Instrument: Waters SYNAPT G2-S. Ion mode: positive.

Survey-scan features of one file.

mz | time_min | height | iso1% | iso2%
220.874 | 1.44 | 4.3e3 | - | -
185.012 | 1.45 | 5.2e3 | - | -
226.038 | 1.45 | 4.6e3 | - | -
188.071 | 1.45 | 3.7e3 | - | -
167.002 | 1.45 | 3.6e3 | - | -
192.102 | 1.47 | 9.0e3 | - | -
216.941 | 1.47 | 8.3e3 | - | -
164.986 | 1.47 | 6.1e3 | - | -
127.039 | 1.47 | 5.2e3 | - | -
253.154 | 1.47 | 3.6e3 | - | -
138.964 | 1.49 | 1.6e4 | - | -
158.928 | 1.49 | 8.3e3 | - | -
318.190 | 1.49 | 7.7e3 | - | -
232.928 | 1.49 | 7.5e3 | - | -
180.982 | 1.49 | 5.8e3 | - | -
198.994 | 1.49 | 4.3e3 | - | -
255.134 | 1.49 | 3.8e3 | - | -
242.186 | 1.51 | 1.8e4 | - | -
225.159 | 1.51 | 1.5e4 | - | -
206.044 | 1.51 | 1.3e4 | - | -
184.969 | 1.51 | 9.7e3 | - | -
176.980 | 1.51 | 9.1e3 | - | -
188.919 | 1.51 | 7.5e3 | - | -
253.129 | 1.51 | 5.8e3 | - | -
167.917 | 1.51 | 4.5e3 | - | -
199.997 | 1.51 | 3.6e3 | - | -
234.951 | 1.52 | 1.1e4 | - | -
242.922 | 1.52 | 8.6e3 | - | -
231.908 | 1.52 | 6.0e3 | - | -
264.101 | 1.52 | 5.2e3 | - | -
182.129 | 1.52 | 4.9e3 | - | -
192.940 | 1.54 | 6.4e3 | - | -
186.923 | 1.54 | 5.7e3 | - | -
178.050 | 1.54 | 5.0e3 | - | -
258.938 | 1.54 | 3.9e3 | - | -
153.066 | 1.56 | 1.3e4 | - | -
190.944 | 1.56 | 9.6e3 | - | -
151.123 | 1.56 | 7.4e3 | - | -
243.134 | 1.56 | 6.6e3 | - | -
268.921 | 1.56 | 6.5e3 | - | -
268.165 | 1.56 | 6.4e3 | - | -
237.017 | 1.56 | 6.2e3 | - | -
182.996 | 1.56 | 4.1e3 | - | -
214.917 | 1.57 | 2.5e4 | 7 | 7
462.219 | 1.57 | 5.4e3 | - | -
302.159 | 1.57 | 3.7e3 | - | -
274.895 | 1.57 | 3.6e3 | - | -
156.974 | 1.59 | 2.5e4 | - | -
393.168 | 1.59 | 9.6e3 | 21 | -
240.927 | 1.59 | 6.8e3 | - | -
188.070 | 1.59 | 4.2e3 | - | -
120.045 | 1.61 | 2.0e4 | - | -
226.107 | 1.61 | 1.7e4 | - | -
196.169 | 1.61 | 7.7e3 | - | -
251.138 | 1.61 | 5.6e3 | - | -
366.117 | 1.61 | 5.2e3 | - | -
166.086 | 1.63 | 3.1e4 | 10 | -
250.038 | 1.63 | 1.5e4 | - | -
124.076 | 1.63 | 1.1e4 | - | -
412.164 | 1.63 | 8.3e3 | - | -
267.028 | 1.63 | 6.9e3 | - | -
334.185 | 1.63 | 5.9e3 | - | -
222.044 | 1.63 | 4.6e3 | - | -
271.049 | 1.63 | 4.0e3 | - | -
226.038 | 1.64 | 2.2e4 | 11 | -
244.049 | 1.64 | 9.0e3 | - | -
153.022 | 1.64 | 8.4e3 | - | -
171.033 | 1.64 | 7.2e3 | - | -
182.049 | 1.64 | 6.3e3 | - | -
202.066 | 1.64 | 6.2e3 | - | -
162.055 | 1.64 | 5.6e3 | - | -
200.059 | 1.64 | 5.1e3 | - | -
355.996 | 1.64 | 4.5e3 | - | -
210.950 | 1.64 | 3.5e3 | - | -
172.076 | 1.66 | 3.8e4 | 13 | -
190.086 | 1.66 | 2.4e4 | - | -
189.043 | 1.66 | 5.0e3 | - | -
418.171 | 1.66 | 3.8e3 | - | -
198.044 | 1.68 | 2.4e4 | - | -
190.075 | 1.68 | 1.7e4 | - | -
154.054 | 1.68 | 1.4e4 | - | -
176.086 | 1.68 | 8.4e3 | - | -
234.065 | 1.68 | 5.5e3 | - | -
280.042 | 1.68 | 3.5e3 | - | -
172.065 | 1.69 | 2.7e4 | - | -
216.054 | 1.69 | 1.8e4 | - | -
178.083 | 1.69 | 4.4e3 | - | -
322.176 | 1.72 | 8.5e3 | - | -
323.988 | 1.72 | 8.2e3 | - | -
113.986 | 1.72 | 7.0e3 | - | -
150.007 | 1.72 | 6.7e3 | - | -
184.064 | 1.72 | 5.2e3 | - | -
228.054 | 1.72 | 5.2e3 | - | -
204.055 | 1.72 | 4.4e3 | - | -
244.031 | 1.72 | 3.9e3 | - | -
158.978 | 1.74 | 1.6e4 | - | -
270.181 | 1.74 | 1.1e4 | 20 | -
176.989 | 1.74 | 1.0e4 | - | -
288.935 | 1.74 | 6.0e3 | - | -
194.999 | 1.74 | 5.2e3 | - | -
186.044 | 1.74 | 5.0e3 | - | -
341.998 | 1.74 | 4.1e3 | - | -
170.049 | 1.76 | 2.4e4 | 9 | -
196.028 | 1.76 | 2.2e4 | 13 | -
188.059 | 1.76 | 1.4e4 | - | -
174.071 | 1.76 | 7.6e3 | - | -
353.101 | 1.76 | 6.9e3 | - | -
325.985 | 1.76 | 6.4e3 | - | -
156.060 | 1.76 | 4.9e3 | - | -
212.953 | 1.77 | 4.1e4 | 8 | 5
148.991 | 1.77 | 2.5e4 | 9 | -
230.963 | 1.77 | 2.2e4 | - | -
167.002 | 1.77 | 1.4e4 | - | -
214.038 | 1.77 | 1.3e4 | - | -
152.038 | 1.77 | 1.3e4 | - | -
126.092 | 1.77 | 9.3e3 | - | -
185.012 | 1.77 | 9.0e3 | - | -
248.974 | 1.77 | 7.8e3 | - | -
370.026 | 1.77 | 5.6e3 | - | -
253.980 | 1.77 | 5.2e3 | - | -
272.985 | 1.77 | 4.3e3 | - | -
232.049 | 1.77 | 4.3e3 | - | -
240.977 | 1.77 | 4.2e3 | - | -
238.002 | 1.77 | 3.8e3 | - | -
221.012 | 1.79 | 2.7e4 | 13 | -
203.001 | 1.79 | 2.1e4 | - | -
300.968 | 1.79 | 1.7e4 | - | -
239.022 | 1.79 | 1.1e4 | - | -
318.979 | 1.79 | 7.8e3 | - | -
384.921 | 1.79 | 5.4e3 | - | -
225.034 | 1.79 | 4.3e3 | - | -
360.948 | 1.79 | 3.6e3 | - | -
180.088 | 1.81 | 7.4e4 | - | -
301.125 | 1.81 | 1.6e4 | - | -
190.134 | 1.83 | 1.4e4 | - | -
372.042 | 1.83 | 8.6e3 | - | -
169.017 | 1.83 | 6.5e3 | - | -
623.324 | 1.83 | 4.0e3 | - | -
554.168 | 1.84 | 7.0e4 | - | -
176.086 | 1.84 | 6.1e4 | 8 | 36
273.075 | 1.84 | 4.8e4 | - | -
158.076 | 1.84 | 3.8e4 | - | -
234.065 | 1.84 | 3.8e4 | 9 | -
375.143 | 1.84 | 3.5e4 | - | -
285.125 | 1.84 | 3.0e4 | - | -
379.114 | 1.84 | 2.4e4 | - | -
460.057 | 1.84 | 2.2e4 | 19 | -
470.111 | 1.84 | 2.1e4 | - | -
386.112 | 1.84 | 2.0e4 | - | -
313.143 | 1.84 | 1.9e4 | - | -
188.037 | 1.84 | 1.8e4 | - | -
299.154 | 1.84 | 1.7e4 | - | -
280.042 | 1.84 | 1.7e4 | 18 | 30
373.104 | 1.84 | 1.6e4 | - | -
186.070 | 1.84 | 1.6e4 | - | -
211.053 | 1.84 | 1.5e4 | 14 | -
441.084 | 1.84 | 1.5e4 | - | -
195.112 | 1.84 | 1.5e4 | - | -
208.085 | 1.84 | 1.4e4 | - | -
227.023 | 1.84 | 1.1e4 | - | -
258.076 | 1.84 | 1.0e4 | - | -
369.113 | 1.84 | 8.6e3 | - | -
245.088 | 1.84 | 8.2e3 | - | -
422.201 | 1.84 | 8.2e3 | - | -
388.126 | 1.84 | 8.0e3 | - | -
531.130 | 1.84 | 7.8e3 | - | -
204.060 | 1.84 | 7.5e3 | - | -
269.153 | 1.84 | 7.3e3 | - | -
335.101 | 1.84 | 7.2e3 | - | -
220.076 | 1.84 | 7.1e3 | - | -
182.079 | 1.84 | 6.9e3 | - | -
279.093 | 1.84 | 6.9e3 | - | -
174.097 | 1.84 | 6.8e3 | - | -
267.131 | 1.84 | 6.7e3 | - | -
113.987 | 1.84 | 6.7e3 | - | -
156.087 | 1.84 | 6.6e3 | - | -
194.097 | 1.84 | 6.5e3 | - | -
372.132 | 1.84 | 6.2e3 | - | -
222.072 | 1.84 | 6.2e3 | - | -
282.102 | 1.84 | 6.1e3 | - | -
380.100 | 1.84 | 6.1e3 | - | -
457.057 | 1.84 | 6.0e3 | - | -
306.024 | 1.84 | 5.9e3 | - | -
569.077 | 1.84 | 5.9e3 | - | -
202.037 | 1.84 | 5.6e3 | - | -
243.054 | 1.84 | 5.6e3 | - | -
170.026 | 1.84 | 5.6e3 | - | -
333.958 | 1.84 | 5.4e3 | - | -
239.070 | 1.84 | 5.2e3 | - | -
498.005 | 1.84 | 5.1e3 | - | -
197.113 | 1.84 | 4.9e3 | - | -
296.020 | 1.84 | 4.5e3 | - | -
243.091 | 1.84 | 4.5e3 | - | -
202.066 | 1.84 | 4.4e3 | - | -
187.028 | 1.84 | 4.4e3 | - | -
200.059 | 1.84 | 4.4e3 | - | -
370.115 | 1.84 | 4.3e3 | - | -
330.121 | 1.84 | 4.2e3 | - | -
385.128 | 1.84 | 4.2e3 | - | -
348.102 | 1.84 | 4.1e3 | - | -
254.063 | 1.84 | 4.1e3 | - | -
192.107 | 1.84 | 4.0e3 | - | -
295.127 | 1.84 | 3.9e3 | - | -
196.092 | 1.84 | 3.9e3 | - | -
276.084 | 1.84 | 3.9e3 | - | -
199.102 | 1.84 | 3.8e3 | - | -
131.997 | 1.84 | 3.8e3 | - | -
298.052 | 1.84 | 3.6e3 | - | -
201.098 | 1.84 | 3.6e3 | - | -
158.060 | 1.86 | 2.7e4 | - | -
319.136 | 1.86 | 1.6e4 | 16 | -
447.104 | 1.86 | 8.2e3 | - | -
130.065 | 1.86 | 8.0e3 | - | -
160.072 | 1.86 | 7.8e3 | - | -
261.064 | 1.86 | 7.1e3 | - | -
204.081 | 1.86 | 6.4e3 | - | -
236.053 | 1.86 | 5.6e3 | - | -
304.028 | 1.86 | 5.4e3 | - | -
343.973 | 1.86 | 4.8e3 | - | -
384.001 | 1.86 | 3.7e3 | - | -
308.039 | 1.86 | 3.7e3 | - | -
262.098 | 1.86 | 3.6e3 | - | -
368.229 | 1.88 | 4.2e4 | 20 | -
328.003 | 1.88 | 2.7e4 | 15 | -
180.102 | 1.88 | 1.1e4 | - | -
135.055 | 1.88 | 1.1e4 | - | -
245.100 | 1.88 | 5.9e3 | - | -
346.012 | 1.88 | 5.1e3 | - | -
181.060 | 1.88 | 4.7e3 | - | -
124.039 | 1.88 | 4.4e3 | - | -
344.992 | 1.88 | 4.1e3 | - | -
382.005 | 1.88 | 3.9e3 | - | -
270.192 | 1.89 | 1.1e4 | - | -
219.007 | 1.89 | 7.5e3 | - | -
140.960 | 1.89 | 4.2e3 | - | -
368.169 | 1.91 | 1.4e4 | 24 | -
252.065 | 1.91 | 6.6e3 | - | -
250.086 | 1.91 | 6.2e3 | - | -
278.111 | 1.91 | 6.1e3 | - | -
298.097 | 1.91 | 4.0e3 | - | -
420.116 | 1.93 | 8.9e3 | - | -
126.970 | 1.93 | 7.4e3 | - | -
213.043 | 1.93 | 6.0e3 | - | -
404.151 | 1.93 | 4.8e3 | - | -
260.991 | 1.93 | 4.6e3 | - | -
221.040 | 1.93 | 3.9e3 | - | -
186.992 | 1.93 | 3.7e3 | - | -
231.054 | 1.93 | 3.5e3 | - | -
144.044 | 1.95 | 2.1e4 | - | -
151.039 | 1.95 | 1.9e4 | - | -
264.017 | 1.95 | 8.8e3 | - | -
267.064 | 1.95 | 8.3e3 | - | -
355.032 | 1.95 | 6.9e3 | - | -
199.997 | 1.95 | 6.2e3 | - | -
144.981 | 1.95 | 6.0e3 | - | -
438.985 | 1.95 | 5.8e3 | - | -
214.986 | 1.95 | 5.7e3 | - | -
227.091 | 1.95 | 5.7e3 | - | -
152.986 | 1.95 | 5.0e3 | - | -
173.003 | 1.95 | 4.6e3 | - | -
110.975 | 1.95 | 4.5e3 | - | -
282.181 | 1.95 | 4.3e3 | - | -
282.028 | 1.95 | 4.1e3 | - | -
315.154 | 1.96 | 1.4e4 | - | -
381.176 | 1.98 | 1.1e4 | - | -
255.064 | 1.98 | 9.1e3 | - | -
223.039 | 1.98 | 8.9e3 | - | -
297.144 | 1.98 | 6.5e3 | 19 | -
146.060 | 1.98 | 5.8e3 | - | -
267.133 | 1.98 | 4.2e3 | - | -
347.130 | 1.98 | 3.8e3 | - | -
171.113 | 1.98 | 3.7e3 | - | -
241.049 | 1.98 | 3.5e3 | - | -
175.126 | 2.00 | 2.5e4 | - | -
257.069 | 2.00 | 6.9e3 | 19 | -
183.033 | 2.00 | 4.2e3 | - | -
239.059 | 2.00 | 3.6e3 | - | -
188.002 | 2.03 | 3.5e4 | 11 | -
294.057 | 2.03 | 3.0e4 | - | -
206.012 | 2.03 | 2.2e4 | - | -
234.007 | 2.03 | 2.1e4 | - | -
250.997 | 2.03 | 1.6e4 | - | -
281.099 | 2.03 | 1.4e4 | - | -
160.007 | 2.03 | 1.4e4 | - | -
136.062 | 2.03 | 1.4e4 | - | -
162.041 | 2.03 | 1.1e4 | - | -
224.022 | 2.03 | 1.0e4 | - | -
114.067 | 2.03 | 6.7e3 | - | -
164.070 | 2.06 | 1.7e4 | - | -
174.956 | 2.06 | 1.0e4 | - | -
126.953 | 2.06 | 1.0e4 | - | -
244.911 | 2.06 | 8.3e3 | - | -
192.966 | 2.06 | 6.3e3 | - | -
269.150 | 2.06 | 5.1e3 | - | -
350.918 | 2.06 | 4.8e3 | - | -
114.953 | 2.06 | 4.7e3 | - | -
220.961 | 2.06 | 4.3e3 | - | -
144.963 | 2.06 | 3.9e3 | - | -
336.929 | 2.06 | 3.7e3 | - | -
217.104 | 2.08 | 9.4e3 | - | -
197.092 | 2.08 | 5.1e3 | - | -
280.165 | 2.09 | 7.4e4 | 16 | -
198.123 | 2.09 | 1.7e4 | - | -
221.012 | 2.11 | 3.4e4 | 15 | -
239.022 | 2.11 | 1.9e4 | - | -
203.001 | 2.11 | 1.7e4 | - | -
225.034 | 2.11 | 1.4e4 | 16 | -
165.054 | 2.11 | 1.3e4 | - | -
137.060 | 2.11 | 1.2e4 | - | -
207.023 | 2.11 | 7.4e3 | - | -
134.060 | 2.11 | 7.3e3 | - | -
259.048 | 2.11 | 6.8e3 | - | -
235.976 | 2.11 | 6.6e3 | - | -
123.044 | 2.11 | 6.3e3 | - | -
197.012 | 2.11 | 6.3e3 | - | -
303.010 | 2.11 | 6.2e3 | - | -
236.984 | 2.11 | 5.8e3 | - | -
153.022 | 2.11 | 5.7e3 | - | -
285.000 | 2.11 | 5.0e3 | - | -
257.033 | 2.11 | 4.8e3 | - | -
350.969 | 2.11 | 4.1e3 | - | -
215.022 | 2.11 | 3.8e3 | - | -
243.045 | 2.11 | 3.6e3 | - | -
185.012 | 2.11 | 3.6e3 | - | -
248.050 | 2.11 | 3.5e3 | - | -
305.076 | 2.13 | 5.5e3 | - | -
298.952 | 2.13 | 4.8e3 | - | -
171.032 | 2.13 | 4.8e3 | - | -
205.017 | 2.13 | 3.5e3 | - | -
200.986 | 2.13 | 3.5e3 | - | -
360.212 | 2.15 | 5.8e4 | - | -
199.180 | 2.15 | 4.8e4 | - | -
86.097 | 2.15 | 3.5e4 | - | -
227.175 | 2.15 | 3.0e4 | - | -
247.128 | 2.15 | 3.0e4 | - | -
317.120 | 2.15 | 4.5e3 | - | -
333.085 | 2.15 | 4.0e3 | - | -
296.196 | 2.15 | 3.9e3 | - | -
358.980 | 2.15 | 3.6e3 | - | -
300.968 | 2.16 | 1.1e4 | - | -
218.092 | 2.16 | 7.1e3 | - | -
303.140 | 2.16 | 6.1e3 | - | -
262.038 | 2.16 | 5.1e3 | - | -
162.055 | 2.18 | 9.7e3 | - | -
364.138 | 2.18 | 7.7e3 | - | -
325.964 | 2.18 | 4.9e3 | - | -
210.950 | 2.18 | 3.9e3 | - | -
238.886 | 2.18 | 3.5e3 | - | -
411.059 | 2.20 | 8.3e3 | 27 | -
232.928 | 2.20 | 7.0e3 | - | -
422.200 | 2.21 | 5.8e3 | - | -
253.038 | 2.21 | 5.1e3 | - | -
209.128 | 2.21 | 4.5e3 | - | -
275.109 | 2.21 | 4.3e3 | - | -
127.007 | 2.21 | 3.9e3 | - | -
235.027 | 2.21 | 3.8e3 | - | -
711.826 | 2.21 | 3.8e3 | - | -
179.070 | 2.21 | 3.5e3 | - | -
197.048 | 2.23 | 2.6e4 | - | -
215.059 | 2.23 | 1.8e4 | - | -
213.044 | 2.23 | 1.2e4 | - | -
407.191 | 2.23 | 1.0e4 | - | -
179.038 | 2.23 | 6.1e3 | - | -
233.069 | 2.23 | 5.9e3 | - | -
195.032 | 2.23 | 5.5e3 | - | -
231.054 | 2.23 | 5.0e3 | - | -
347.169 | 2.23 | 4.7e3 | - | -
145.017 | 2.23 | 3.8e3 | - | -
201.070 | 2.23 | 3.6e3 | - | -
251.963 | 2.25 | 2.5e4 | - | -
206.012 | 2.25 | 2.2e4 | 12 | -
269.974 | 2.25 | 1.3e4 | - | -
160.007 | 2.25 | 1.3e4 | - | -
247.086 | 2.25 | 8.0e3 | 28 | -
238.039 | 2.25 | 6.0e3 | - | -
287.985 | 2.25 | 6.0e3 | - | -
605.277 | 2.25 | 5.4e3 | 65 | -
292.990 | 2.25 | 4.6e3 | - | -
214.046 | 2.25 | 4.3e3 | - | -
272.016 | 2.25 | 4.1e3 | - | -
188.002 | 2.27 | 3.5e4 | 12 | -
133.051 | 2.27 | 3.0e4 | - | -
146.060 | 2.27 | 1.7e4 | - | -
200.001 | 2.27 | 1.5e4 | 16 | -
224.023 | 2.27 | 1.0e4 | - | -
178.017 | 2.27 | 9.9e3 | - | -
194.039 | 2.27 | 9.0e3 | - | -
134.060 | 2.27 | 8.9e3 | - | -
212.050 | 2.27 | 8.1e3 | - | -
222.034 | 2.27 | 5.9e3 | - | -
412.072 | 2.27 | 5.1e3 | - | -
217.005 | 2.27 | 5.1e3 | - | -
211.028 | 2.27 | 5.0e3 | - | -
259.086 | 2.27 | 4.4e3 | - | -
245.001 | 2.27 | 3.9e3 | - | -
185.049 | 2.27 | 3.6e3 | - | -
232.976 | 2.27 | 3.5e3 | - | -
366.111 | 2.28 | 1.3e4 | - | -
321.086 | 2.28 | 9.0e3 | 26 | -
203.082 | 2.28 | 7.9e3 | - | -
